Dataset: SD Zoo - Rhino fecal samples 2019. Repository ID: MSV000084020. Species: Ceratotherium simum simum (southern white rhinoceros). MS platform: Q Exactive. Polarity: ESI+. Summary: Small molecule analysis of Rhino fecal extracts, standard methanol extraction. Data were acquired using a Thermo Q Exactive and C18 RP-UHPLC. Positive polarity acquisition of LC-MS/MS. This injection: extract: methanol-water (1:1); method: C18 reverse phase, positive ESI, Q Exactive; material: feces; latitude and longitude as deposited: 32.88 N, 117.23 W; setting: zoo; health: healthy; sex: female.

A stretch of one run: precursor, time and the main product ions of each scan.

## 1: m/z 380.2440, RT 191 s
380.245;1.00 208.133;0.36 178.086;0.06 76.899;0.04 73.929;0.05 60.042;0.04

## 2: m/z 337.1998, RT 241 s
337.199;1.00 274.245;0.05 145.102;0.05 107.086;0.07

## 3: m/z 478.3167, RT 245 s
478.317;1.00 432.513;0.04 306.206;0.23 152.057;0.05 94.113;0.04

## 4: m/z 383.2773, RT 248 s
383.279;1.00 365.267;0.10 147.871;0.03 93.070;0.04 61.903;0.03 53.901;0.03

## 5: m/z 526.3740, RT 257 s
526.375;1.00 207.026;0.06 180.924;0.06 140.068;0.06 112.076;0.10 84.081;0.07 60.029;0.05 57.082;0.05

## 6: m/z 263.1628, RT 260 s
263.162;1.00 245.154;0.15 244.790;0.06 137.898;0.06 121.101;0.10 109.101;0.07 93.070;0.09 89.025;0.07 64.978;0.08

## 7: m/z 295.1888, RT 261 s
295.189;1.00 237.109;0.08 151.112;0.06 123.041;0.08 107.086;0.10 95.085;0.12 91.113;0.05 81.070;0.09 58.040;0.05 55.055;0.05

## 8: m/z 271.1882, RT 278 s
271.189;1.00 222.100;0.06 159.117;0.07 110.862;0.05 107.085;0.05 77.001;0.05 60.020;0.05

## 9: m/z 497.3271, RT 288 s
497.325;1.00 479.304;0.06 462.262;0.07 430.132;0.06 291.753;0.06 275.205;0.06 214.922;0.05 204.211;0.06 131.159;0.06 121.101;0.06 112.043;0.05 107.086;0.16 95.086;0.08 93.070;0.06 79.055;0.06

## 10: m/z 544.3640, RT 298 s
544.364;1.00 426.302;0.14 408.284;0.07 153.882;0.05

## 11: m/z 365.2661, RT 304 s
365.267;1.00 107.049;0.04 93.123;0.04 67.977;0.04

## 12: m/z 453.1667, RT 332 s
453.168;1.00 268.067;0.04 214.852;0.04 189.164;0.07 187.148;0.09 175.147;0.05 171.117;0.05 147.117;0.05 145.101;0.07 131.085;0.09 119.086;0.08 107.007;0.04 95.086;0.06

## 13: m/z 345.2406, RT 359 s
345.241;1.00 305.252;0.06 237.968;0.07 200.118;0.06 160.106;0.06 123.042;0.14 109.101;0.06 69.070;0.07 62.043;0.05

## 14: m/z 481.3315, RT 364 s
481.328;1.00 463.560;0.06 418.314;0.08 417.308;0.39 198.974;0.05 145.937;0.05

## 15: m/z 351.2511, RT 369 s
351.251;1.00 136.869;0.06 127.930;0.07 107.085;0.06 81.070;0.06

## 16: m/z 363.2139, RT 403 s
363.214;1.00 283.674;0.07 135.708;0.06 120.167;0.07 90.977;0.10 79.836;0.05 63.644;0.06

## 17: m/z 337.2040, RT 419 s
337.203;1.00 303.234;0.10 171.951;0.08 64.978;0.22

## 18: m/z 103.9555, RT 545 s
62.929;1.00 58.066;0.08
